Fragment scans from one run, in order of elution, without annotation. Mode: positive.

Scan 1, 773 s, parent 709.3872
ion at 226.9546, 100;
ion at 643.5441, 41;
ion at 309.9905, 39;
ion at 430.9181, 38;
ion at 692.8799, 38;
ion at 353.2661, 36;
ion at 707.4512, 36;
ion at 663.4544, 35;
ion at 147.9814, 35;
ion at 244.9762, 35;
ion at 158.9835, 34;
ion at 551.3282, 34;
ion at 146.9856, 32;
ion at 378.9326, 32;
ion at 437.2115, 32;
ion at 402.4518, 31;
ion at 401.8891, 30;
ion at 446.9107, 30

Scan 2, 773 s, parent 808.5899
ion at 226.9559, 100;
ion at 150.1286, 82;
ion at 401.9410, 74;
ion at 808.5905, 61;
ion at 146.9799, 60;
ion at 184.0785, 55;
ion at 566.8900, 43;
ion at 270.9781, 43;
ion at 750.5236, 36;
ion at 472.9059, 32;
ion at 749.5475, 31;
ion at 362.9301, 30;
ion at 749.5008, 29;
ion at 265.9621, 29;
ion at 430.9100, 26;
ion at 360.9490, 25;
ion at 158.9670, 24;
ion at 283.9825, 24

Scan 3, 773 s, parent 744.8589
ion at 200.9556, 100;
ion at 336.9321, 58;
ion at 226.9547, 45;
ion at 265.9661, 36;
ion at 362.9341, 31;
ion at 270.9810, 30;
ion at 227.9557, 25;
ion at 184.0778, 21;
ion at 606.5678, 20;
ion at 709.4036, 20;
ion at 430.9298, 19;
ion at 158.9700, 19;
ion at 605.5563, 19;
ion at 469.9343, 16;
ion at 221.0868, 15;
ion at 146.9808, 14;
ion at 386.9377, 13;
ion at 455.2034, 13

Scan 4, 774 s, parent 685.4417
ion at 226.9559, 100;
ion at 617.5162, 64;
ion at 685.4361, 50;
ion at 158.9606, 48;
ion at 217.9407, 32;
ion at 682.4371, 30;
ion at 404.9138, 28;
ion at 505.9201, 27;
ion at 682.6711, 27;
ion at 525.8353, 25;
ion at 265.1521, 22;
ion at 298.9260, 22;
ion at 520.2007, 22;
ion at 618.5175, 22;
ion at 193.1984, 21;
ion at 285.1004, 21;
ion at 295.0142, 21;
ion at 542.8887, 21

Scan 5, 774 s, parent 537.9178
ion at 200.9531, 100;
ion at 129.9878, 47;
ion at 226.9568, 36;
ion at 535.3290, 25;
ion at 197.9768, 24;
ion at 300.9367, 20;
ion at 266.9602, 20;
ion at 282.2847, 18;
ion at 150.1317, 18;
ion at 199.9647, 18;
ion at 135.0024, 18;
ion at 330.8747, 18;
ion at 222.9758, 16;
ion at 281.9571, 16;
ion at 325.1761, 16;
ion at 316.9991, 16;
ion at 471.3216, 16;
ion at 507.5643, 16

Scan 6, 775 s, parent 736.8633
ion at 226.9538, 100;
ion at 184.0753, 82;
ion at 734.5739, 45;
ion at 362.9319, 39;
ion at 430.9212, 35;
ion at 244.9326, 32;
ion at 498.9000, 32;
ion at 294.9401, 30;
ion at 702.8727, 29;
ion at 634.8998, 29;
ion at 185.0816, 27;
ion at 733.5723, 26;
ion at 429.8068, 25;
ion at 310.9934, 25;
ion at 186.0677, 24;
ion at 197.9688, 24;
ion at 612.8924, 23;
ion at 363.9308, 23

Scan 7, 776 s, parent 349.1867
ion at 349.1855, 100;
ion at 231.0627, 36;
ion at 148.0056, 26;
ion at 232.0591, 26;
ion at 334.1589, 24;
ion at 296.0611, 23;
ion at 213.0182, 23

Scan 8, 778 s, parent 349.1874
ion at 349.1916, 100;
ion at 125.9806, 37;
ion at 163.1102, 35;
ion at 317.2010, 32;
ion at 216.0439, 31;
ion at 214.0506, 25;
ion at 336.1592, 24;
ion at 262.2532, 14;
ion at 233.0849, 10;
ion at 346.7130, 10

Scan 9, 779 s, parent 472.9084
ion at 158.9677, 100;
ion at 200.9523, 59;
ion at 135.0040, 53;
ion at 195.1090, 48;
ion at 116.0541, 42;
ion at 130.1606, 37;
ion at 277.1423, 36;
ion at 201.9537, 35;
ion at 210.9666, 31;
ion at 471.3562, 31;
ion at 129.9904, 30;
ion at 471.3189, 30;
ion at 339.0956, 28;
ion at 413.2187, 28;
ion at 133.9801, 27;
ion at 348.8991, 25;
ion at 135.0557, 23;
ion at 226.9518, 23

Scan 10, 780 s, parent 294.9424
ion at 158.9644, 100;
ion at 224.1482, 55;
ion at 122.0974, 34;
ion at 133.0786, 34;
ion at 237.1496, 32;
ion at 171.9761, 29;
ion at 206.0897, 24;
ion at 227.0447, 14

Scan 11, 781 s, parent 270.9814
ion at 135.0059, 100;
ion at 210.1205, 32;
ion at 187.1225, 30;
ion at 146.0582, 25

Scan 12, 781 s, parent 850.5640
ion at 782.5740, 100;
ion at 226.9561, 54;
ion at 783.5892, 41;
ion at 430.9235, 22;
ion at 354.9023, 21;
ion at 210.0830, 18;
ion at 718.7707, 18;
ion at 723.5221, 18;
ion at 150.1293, 17;
ion at 271.0043, 17;
ion at 639.8571, 17;
ion at 192.9191, 16;
ion at 576.1485, 16;
ion at 682.9467, 16;
ion at 591.4878, 16;
ion at 784.5776, 16;
ion at 488.8989, 16;
ion at 218.9172, 16

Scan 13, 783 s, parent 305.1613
ion at 91.0555, 100;
ion at 212.2419, 88;
ion at 305.1614, 70;
ion at 290.1870, 32;
ion at 165.0885, 27;
ion at 220.1734, 25;
ion at 151.9760, 23;
ion at 303.1434, 22;
ion at 213.2448, 16;
ion at 258.2177, 11;
ion at 91.0787, 8;
ion at 296.8938, 4

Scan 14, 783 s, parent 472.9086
ion at 200.9541, 100;
ion at 135.0017, 27;
ion at 471.3326, 26;
ion at 132.9906, 25;
ion at 303.9930, 25;
ion at 158.9650, 22;
ion at 174.9538, 22;
ion at 339.1432, 21;
ion at 146.9760, 21;
ion at 132.9661, 19;
ion at 136.0087, 19;
ion at 140.9658, 18;
ion at 224.9863, 18;
ion at 134.0261, 17;
ion at 398.8944, 16;
ion at 129.9927, 15;
ion at 282.3248, 14;
ion at 330.8928, 12

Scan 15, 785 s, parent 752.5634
ion at 752.5577, 100;
ion at 164.0078, 76;
ion at 226.9546, 57;
ion at 709.5233, 35;
ion at 146.9816, 28;
ion at 611.5403, 26;
ion at 362.9329, 23;
ion at 216.9254, 22;
ion at 589.5620, 20;
ion at 697.4851, 18;
ion at 711.3952, 18;
ion at 352.9074, 18;
ion at 573.4960, 18;
ion at 420.8775, 16;
ion at 366.9020, 16;
ion at 441.2414, 15;
ion at 712.4052, 14;
ion at 307.2926, 13

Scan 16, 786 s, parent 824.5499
ion at 226.9530, 100;
ion at 756.5583, 73;
ion at 430.9027, 30;
ion at 184.0726, 28;
ion at 757.5698, 27;
ion at 158.9674, 25;
ion at 824.5530, 25;
ion at 758.5436, 24;
ion at 146.9849, 24;
ion at 498.9059, 18;
ion at 404.9241, 18;
ion at 176.0320, 17;
ion at 362.9308, 16;
ion at 697.4918, 16;
ion at 698.4968, 16;
ion at 366.9116, 15;
ion at 200.9566, 15;
ion at 472.9043, 14

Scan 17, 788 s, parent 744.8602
ion at 336.9293, 100;
ion at 226.9530, 69;
ion at 200.9544, 69;
ion at 605.5558, 39;
ion at 404.9215, 36;
ion at 158.9679, 31;
ion at 184.0761, 26;
ion at 362.9336, 16;
ion at 472.9054, 15;
ion at 430.9132, 14;
ion at 683.4825, 12;
ion at 242.9298, 10;
ion at 270.9856, 10;
ion at 337.9329, 9;
ion at 432.9234, 9;
ion at 582.9159, 9;
ion at 469.9185, 9;
ion at 294.9424, 8

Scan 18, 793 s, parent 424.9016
ion at 214.9229, 100;
ion at 220.9371, 91;
ion at 339.2282, 54;
ion at 158.9659, 51;
ion at 313.2119, 42;
ion at 250.9381, 42;
ion at 361.2705, 34;
ion at 336.8943, 33;
ion at 186.9265, 32;
ion at 224.9475, 32;
ion at 245.1258, 32;
ion at 149.0874, 30;
ion at 305.9462, 30;
ion at 319.1998, 30;
ion at 299.2027, 29;
ion at 383.2354, 29;
ion at 282.8802, 29;
ion at 323.1444, 29

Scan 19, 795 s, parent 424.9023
ion at 232.9292, 100;
ion at 220.9382, 75;
ion at 214.9226, 57;
ion at 343.2019, 50;
ion at 339.2260, 30;
ion at 340.2253, 29;
ion at 295.1952, 27;
ion at 337.2101, 24;
ion at 184.0723, 24;
ion at 359.2420, 24;
ion at 241.2155, 23;
ion at 335.1893, 21;
ion at 106.9893, 21;
ion at 181.0901, 20;
ion at 321.2069, 20;
ion at 344.9033, 20;
ion at 196.9341, 19;
ion at 286.1229, 19

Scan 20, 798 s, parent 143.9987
ion at 103.9547, 100;
ion at 116.9305, 87;
ion at 131.9605, 68;
ion at 97.9992, 51;
ion at 121.9677, 40;
ion at 98.9967, 40;
ion at 120.9510, 38;
ion at 124.0181, 38;
ion at 104.0130, 34;
ion at 116.0048, 33;
ion at 122.9610, 22;
ion at 122.0293, 18;
ion at 132.8422, 9

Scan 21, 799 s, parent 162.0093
ion at 134.0961, 100;
ion at 134.9452, 66;
ion at 120.9566, 54;
ion at 154.9913, 52;
ion at 149.1302, 50;
ion at 134.9262, 48;
ion at 159.9762, 47;
ion at 147.1039, 44;
ion at 111.0117, 43;
ion at 146.9736, 41;
ion at 130.9565, 40;
ion at 146.0945, 39;
ion at 106.0034, 38;
ion at 104.0516, 35;
ion at 118.9295, 35;
ion at 116.9735, 35;
ion at 138.9669, 35;
ion at 135.1080, 34

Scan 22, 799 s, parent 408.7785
ion at 331.2207, 100;
ion at 313.2072, 90;
ion at 295.1987, 53;
ion at 214.9206, 33;
ion at 341.2344, 22;
ion at 340.8801, 22;
ion at 338.2130, 20;
ion at 258.7584, 19;
ion at 314.2134, 19;
ion at 332.2125, 19;
ion at 232.9340, 18;
ion at 375.8418, 18;
ion at 306.1864, 17;
ion at 348.8954, 17;
ion at 272.1653, 17;
ion at 315.2242, 17;
ion at 360.2612, 16;
ion at 339.2189, 16

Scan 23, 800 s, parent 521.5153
ion at 507.5077, 100;
ion at 480.4906, 67;
ion at 498.4871, 66;
ion at 442.4964, 56;
ion at 499.0011, 52;
ion at 477.4247, 52;
ion at 395.9862, 45;
ion at 415.1467, 45;
ion at 441.7549, 42;
ion at 508.0021, 42;
ion at 425.4978, 41;
ion at 426.8495, 41;
ion at 433.3086, 41;
ion at 433.8432, 40;
ion at 232.9361, 40;
ion at 350.9002, 40;
ion at 412.7860, 39;
ion at 430.4301, 39

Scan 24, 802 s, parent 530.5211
ion at 104.1095, 100;
ion at 383.8045, 70;
ion at 450.8041, 66;
ion at 342.9140, 61;
ion at 408.4427, 59;
ion at 440.8435, 59;
ion at 452.5051, 58;
ion at 445.2924, 57;
ion at 263.9350, 56;
ion at 416.8149, 56;
ion at 451.4922, 56;
ion at 467.2733, 55;
ion at 508.7577, 55;
ion at 480.4996, 54;
ion at 489.3082, 52;
ion at 498.4956, 52;
ion at 458.8197, 51;
ion at 370.2605, 48

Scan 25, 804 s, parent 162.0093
ion at 140.9595, 100;
ion at 135.1052, 93;
ion at 136.9367, 84;
ion at 134.1025, 69;
ion at 145.0820, 65;
ion at 138.9715, 56;
ion at 122.9571, 55;
ion at 144.9227, 55;
ion at 122.0205, 54;
ion at 97.9933, 53;
ion at 149.1190, 49;
ion at 150.9595, 47;
ion at 91.9945, 46;
ion at 104.0110, 46;
ion at 132.0863, 46;
ion at 152.9491, 46;
ion at 116.9348, 45;
ion at 147.1111, 45

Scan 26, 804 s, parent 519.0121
ion at 442.4907, 100;
ion at 498.5023, 97;
ion at 451.4942, 91;
ion at 507.5046, 56;
ion at 436.4960, 44;
ion at 434.8566, 43;
ion at 459.3015, 43;
ion at 460.5008, 43;
ion at 404.9990, 42;
ion at 508.0173, 41;
ion at 455.3605, 40;
ion at 348.1226, 39;
ion at 433.4762, 39;
ion at 382.8031, 39;
ion at 425.8318, 39;
ion at 478.3426, 39;
ion at 489.5811, 38;
ion at 414.4657, 37

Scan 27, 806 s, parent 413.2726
ion at 370.8824, 100;
ion at 350.8733, 69;
ion at 310.9171, 49;
ion at 352.8792, 47;
ion at 368.8947, 47;
ion at 378.8843, 46;
ion at 341.2451, 40;
ion at 332.8672, 33;
ion at 334.8672, 32;
ion at 356.3585, 32;
ion at 95.0876, 31;
ion at 215.9298, 31;
ion at 351.8756, 30;
ion at 125.0064, 30;
ion at 339.2191, 30;
ion at 366.8715, 30;
ion at 395.9347, 30;
ion at 376.8649, 29

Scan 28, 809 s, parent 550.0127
ion at 519.4994, 100;
ion at 526.9896, 94;
ion at 519.0149, 86;
ion at 490.4843, 68;
ion at 498.9936, 62;
ion at 133.9731, 61;
ion at 413.2754, 54;
ion at 291.6976, 52;
ion at 95.0119, 51;
ion at 505.8127, 50;
ion at 511.7922, 49;
ion at 508.9844, 48;
ion at 539.9944, 48;
ion at 168.9439, 47;
ion at 398.8109, 47;
ion at 510.1187, 47;
ion at 528.0172, 47;
ion at 386.9808, 45

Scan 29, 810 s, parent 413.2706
ion at 370.8873, 100;
ion at 334.8655, 97;
ion at 350.8823, 95;
ion at 352.8739, 88;
ion at 316.8552, 71;
ion at 371.8899, 71;
ion at 310.9138, 62;
ion at 332.8691, 62;
ion at 372.8894, 59;
ion at 314.8589, 58;
ion at 356.8755, 55;
ion at 274.8956, 53;
ion at 270.8405, 51;
ion at 306.8693, 47;
ion at 383.2043, 47;
ion at 239.9252, 45;
ion at 333.8680, 45;
ion at 366.3723, 45

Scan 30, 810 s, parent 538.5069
ion at 498.4974, 100;
ion at 507.5062, 100;
ion at 489.4957, 55;
ion at 442.4950, 43;
ion at 480.4959, 40;
ion at 451.4918, 37;
ion at 498.9994, 28;
ion at 516.5097, 27;
ion at 424.4836, 27;
ion at 508.0038, 26;
ion at 480.3862, 19;
ion at 478.1598, 19;
ion at 386.9417, 18;
ion at 505.5129, 18;
ion at 409.7952, 17;
ion at 456.8329, 17;
ion at 400.8803, 17;
ion at 386.6638, 16

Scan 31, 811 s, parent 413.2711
ion at 370.8895, 100;
ion at 352.8759, 80;
ion at 368.8849, 63;
ion at 316.8466, 49;
ion at 334.8644, 44;
ion at 335.8653, 40;
ion at 274.9015, 35;
ion at 332.8642, 33;
ion at 301.8627, 31;
ion at 335.8965, 30;
ion at 336.9113, 27;
ion at 361.0284, 27;
ion at 287.0662, 27;
ion at 331.8492, 26;
ion at 354.8682, 26;
ion at 372.9037, 26;
ion at 340.8680, 26;
ion at 353.1199, 26

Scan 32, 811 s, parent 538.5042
ion at 498.4955, 100;
ion at 507.5005, 60;
ion at 480.4869, 52;
ion at 451.4981, 25;
ion at 442.4915, 19;
ion at 505.4995, 18;
ion at 472.8394, 18;
ion at 508.0068, 16;
ion at 499.0037, 16;
ion at 424.4807, 16;
ion at 504.1312, 13;
ion at 419.8311, 12;
ion at 504.2250, 12;
ion at 485.3235, 11;
ion at 510.2760, 11;
ion at 510.1097, 11;
ion at 451.9958, 11;
ion at 432.9855, 11

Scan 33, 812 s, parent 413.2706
ion at 370.8840, 100;
ion at 371.8879, 57;
ion at 388.9067, 35;
ion at 368.8952, 28;
ion at 352.8776, 25;
ion at 315.8678, 25;
ion at 310.9022, 23;
ion at 316.8552, 22;
ion at 180.0231, 22;
ion at 366.8830, 21;
ion at 342.2473, 21;
ion at 371.1801, 21;
ion at 314.9261, 18;
ion at 108.0934, 17;
ion at 303.8472, 17;
ion at 325.9122, 17;
ion at 339.2239, 17;
ion at 334.8654, 17

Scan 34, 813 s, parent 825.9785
ion at 822.9843, 100;
ion at 696.6411, 89;
ion at 376.1852, 77;
ion at 746.7018, 71;
ion at 422.1423, 65;
ion at 461.2015, 61;
ion at 700.3492, 61;
ion at 737.7125, 60;
ion at 823.0280, 54;
ion at 744.9952, 50;
ion at 419.8964, 49;
ion at 698.1967, 48;
ion at 766.7385, 41;
ion at 629.3839, 40;
ion at 741.4794, 39;
ion at 824.4694, 39;
ion at 747.0336, 34;
ion at 822.0255, 32

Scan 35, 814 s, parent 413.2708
ion at 370.8869, 100;
ion at 352.8778, 44;
ion at 334.8659, 26;
ion at 314.8499, 26;
ion at 332.8627, 24;
ion at 368.8863, 22;
ion at 354.8792, 22;
ion at 336.8528, 21;
ion at 350.8848, 21;
ion at 201.1259, 18;
ion at 206.9477, 18;
ion at 270.9289, 17;
ion at 356.8959, 17;
ion at 349.3714, 16;
ion at 355.2135, 16;
ion at 292.9109, 15;
ion at 331.8707, 15;
ion at 333.4063, 15

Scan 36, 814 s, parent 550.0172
ion at 519.0210, 100;
ion at 510.0025, 87;
ion at 452.0074, 84;
ion at 507.5086, 75;
ion at 451.4946, 70;
ion at 498.5026, 70;
ion at 527.0026, 70;
ion at 115.9625, 61;
ion at 449.7973, 60;
ion at 402.4957, 55;
ion at 492.8498, 53;
ion at 527.9001, 50;
ion at 435.8502, 49;
ion at 503.3272, 49;
ion at 519.9874, 47;
ion at 468.8707, 46;
ion at 510.1502, 46;
ion at 424.4639, 45

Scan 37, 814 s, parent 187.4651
ion at 103.9555, 100;
ion at 149.1239, 97;
ion at 171.9764, 70;
ion at 164.9888, 58;
ion at 115.0998, 56;
ion at 123.9583, 56;
ion at 158.9182, 56;
ion at 114.9227, 55;
ion at 150.9619, 53;
ion at 97.9913, 52;
ion at 128.9860, 52;
ion at 131.9628, 52;
ion at 134.9496, 50;
ion at 118.9469, 49;
ion at 170.0554, 49;
ion at 145.8994, 47;
ion at 150.1268, 46;
ion at 118.9669, 44

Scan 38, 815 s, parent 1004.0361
ion at 944.0035, 100;
ion at 944.9921, 70;
ion at 850.0367, 55;
ion at 739.9953, 51;
ion at 644.0624, 44;
ion at 782.2795, 43;
ion at 904.0230, 43;
ion at 751.6807, 41;
ion at 740.6613, 40;
ion at 922.0090, 40;
ion at 857.2002, 39;
ion at 107.9734, 37;
ion at 806.6351, 37;
ion at 347.1022, 35;
ion at 974.6801, 33;
ion at 946.0046, 31;
ion at 645.0376, 26;
ion at 881.6285, 21

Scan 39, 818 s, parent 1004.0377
ion at 944.0029, 100;
ion at 945.0002, 42;
ion at 909.3504, 27;
ion at 912.4738, 26;
ion at 836.7264, 22;
ion at 801.2067, 21;
ion at 945.9898, 18;
ion at 944.3997, 16;
ion at 716.7766, 14;
ion at 796.2234, 14;
ion at 788.6492, 14;
ion at 861.7043, 14;
ion at 884.7573, 14;
ion at 849.6653, 13;
ion at 870.6835, 12;
ion at 57.9448, 11;
ion at 944.1245, 10;
ion at 945.3418, 10

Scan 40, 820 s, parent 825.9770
ion at 825.9720, 100;
ion at 635.3845, 29;
ion at 244.1328, 28;
ion at 650.1578, 28;
ion at 589.7418, 25;
ion at 735.7462, 25;
ion at 663.1674, 22;
ion at 707.1915, 21;
ion at 764.6458, 20;
ion at 679.6741, 19;
ion at 696.6884, 17;
ion at 823.0585, 17;
ion at 483.7639, 17;
ion at 644.7242, 15;
ion at 706.6412, 14;
ion at 720.7302, 14;
ion at 695.9636, 14;
ion at 722.2216, 12

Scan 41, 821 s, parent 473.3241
ion at 473.3234, 100;
ion at 365.8202, 27;
ion at 202.0627, 25;
ion at 420.8174, 20;
ion at 308.8947, 19;
ion at 373.8766, 18;
ion at 319.8757, 17;
ion at 302.9979, 17;
ion at 415.3697, 17;
ion at 429.2005, 17;
ion at 393.8979, 16;
ion at 413.2767, 16;
ion at 403.3386, 16;
ion at 332.3569, 16;
ion at 366.9097, 16;
ion at 382.4060, 16;
ion at 471.2006, 15;
ion at 367.3825, 15

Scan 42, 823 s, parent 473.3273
ion at 473.3249, 100;
ion at 390.8860, 86;
ion at 268.1277, 86;
ion at 161.9988, 64;
ion at 342.2436, 64;
ion at 447.3273, 61;
ion at 328.8794, 60;
ion at 359.3552, 59;
ion at 381.2006, 57;
ion at 420.7818, 57;
ion at 335.4006, 56;
ion at 349.8216, 55;
ion at 352.9890, 53;
ion at 380.8375, 53;
ion at 98.0682, 52;
ion at 411.8525, 52;
ion at 396.2912, 51;
ion at 449.8564, 51

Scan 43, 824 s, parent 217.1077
ion at 200.9494, 100;
ion at 199.9981, 84;
ion at 146.9937, 78;
ion at 134.9432, 74;
ion at 191.9425, 66;
ion at 155.9219, 49;
ion at 191.0192, 49;
ion at 146.9156, 48;
ion at 151.9318, 46;
ion at 160.1122, 46;
ion at 179.9910, 46;
ion at 186.0731, 43;
ion at 161.9558, 42;
ion at 194.9451, 42;
ion at 198.0016, 40;
ion at 173.9444, 39;
ion at 184.9401, 39;
ion at 192.1128, 39

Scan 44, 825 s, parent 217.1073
ion at 199.9999, 100;
ion at 186.9300, 99;
ion at 194.9055, 88;
ion at 201.0035, 70;
ion at 176.9817, 69;
ion at 201.9437, 67;
ion at 181.9985, 65;
ion at 193.9543, 65;
ion at 161.9544, 63;
ion at 179.9884, 58;
ion at 184.9644, 58;
ion at 159.9359, 56;
ion at 205.9298, 56;
ion at 174.9706, 55;
ion at 148.9368, 54;
ion at 101.9500, 54;
ion at 154.9389, 53;
ion at 158.9082, 53

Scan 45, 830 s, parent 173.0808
ion at 138.9541, 100;
ion at 142.9862, 94;
ion at 156.9668, 81;
ion at 134.9424, 64;
ion at 121.9545, 52;
ion at 91.0559, 51;
ion at 135.9940, 49;
ion at 116.9397, 46;
ion at 113.9710, 44;
ion at 90.9742, 43;
ion at 111.0809, 42;
ion at 154.9492, 41;
ion at 115.9598, 37;
ion at 105.0467, 36;
ion at 133.9662, 36;
ion at 120.9380, 36;
ion at 158.1765, 27;
ion at 92.9054, 26

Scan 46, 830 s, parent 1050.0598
ion at 129.0522, 100;
ion at 860.2153, 39;
ion at 127.0776, 37;
ion at 818.1785, 36;
ion at 132.9087, 35;
ion at 788.1965, 32;
ion at 890.2117, 30;
ion at 938.1779, 29;
ion at 1023.9924, 24;
ion at 944.0022, 22;
ion at 922.0272, 20;
ion at 922.2326, 20;
ion at 1007.9957, 20;
ion at 644.0069, 19;
ion at 838.6271, 19;
ion at 1005.9835, 17;
ion at 1005.9179, 14;
ion at 1028.3737, 12

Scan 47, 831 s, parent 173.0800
ion at 156.9633, 100;
ion at 133.9821, 34;
ion at 132.0030, 33;
ion at 138.9531, 27;
ion at 149.9806, 20;
ion at 89.9521, 18;
ion at 124.9725, 18;
ion at 115.9598, 17;
ion at 100.9927, 16;
ion at 127.0035, 16;
ion at 134.9447, 16;
ion at 148.0274, 16;
ion at 142.9624, 16;
ion at 133.9646, 15;
ion at 128.9465, 14;
ion at 148.9781, 14;
ion at 150.0219, 14;
ion at 90.9002, 13

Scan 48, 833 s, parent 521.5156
ion at 395.4878, 100;
ion at 442.4952, 92;
ion at 498.4932, 92;
ion at 507.5025, 70;
ion at 404.4916, 67;
ion at 451.4885, 63;
ion at 480.4908, 58;
ion at 424.4807, 55;
ion at 508.0038, 55;
ion at 489.4902, 52;
ion at 414.8629, 40;
ion at 430.7026, 38;
ion at 488.9913, 35;
ion at 407.8513, 34;
ion at 468.7543, 34;
ion at 457.5289, 33;
ion at 406.9880, 32;
ion at 372.9921, 31

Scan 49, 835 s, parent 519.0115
ion at 507.5029, 100;
ion at 498.5013, 100;
ion at 451.4979, 82;
ion at 480.4854, 82;
ion at 442.4831, 44;
ion at 481.0102, 33;
ion at 395.9880, 32;
ion at 431.3224, 32;
ion at 367.8786, 31;
ion at 504.9984, 31;
ion at 508.5153, 30;
ion at 386.4681, 29;
ion at 412.3817, 29;
ion at 424.9848, 29;
ion at 494.8708, 27;
ion at 164.9658, 27;
ion at 498.9902, 27;
ion at 381.8575, 26

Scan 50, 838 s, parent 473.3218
ion at 473.3246, 100;
ion at 200.0661, 41;
ion at 268.1256, 36;
ion at 400.8564, 32;
ion at 218.0817, 30;
ion at 353.1386, 30;
ion at 447.8620, 28;
ion at 471.2050, 28;
ion at 202.0645, 26;
ion at 394.8781, 24;
ion at 456.8353, 24;
ion at 173.0060, 24;
ion at 312.8986, 24;
ion at 390.9057, 24;
ion at 428.6894, 24;
ion at 270.1197, 23;
ion at 313.2060, 23;
ion at 377.8546, 23

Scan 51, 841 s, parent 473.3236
ion at 473.3299, 100;
ion at 200.0651, 45;
ion at 413.2662, 38;
ion at 432.9110, 33;
ion at 395.9387, 31;
ion at 356.3584, 30;
ion at 201.0779, 28;
ion at 289.8853, 27;
ion at 318.8763, 27;
ion at 364.8008, 27;
ion at 365.8545, 27;
ion at 305.8557, 25;
ion at 273.8621, 24;
ion at 301.1370, 24;
ion at 413.8298, 24;
ion at 309.9029, 23;
ion at 435.1499, 23;
ion at 179.0045, 23

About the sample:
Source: Homo sapiens
Acquired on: maXis
Method: Bruker maXis qTOF, positive mode, LC-MS/MS
Extract: ethyl acetate then methanol
Clinical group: cystic fibrosis
Material: sputum
Data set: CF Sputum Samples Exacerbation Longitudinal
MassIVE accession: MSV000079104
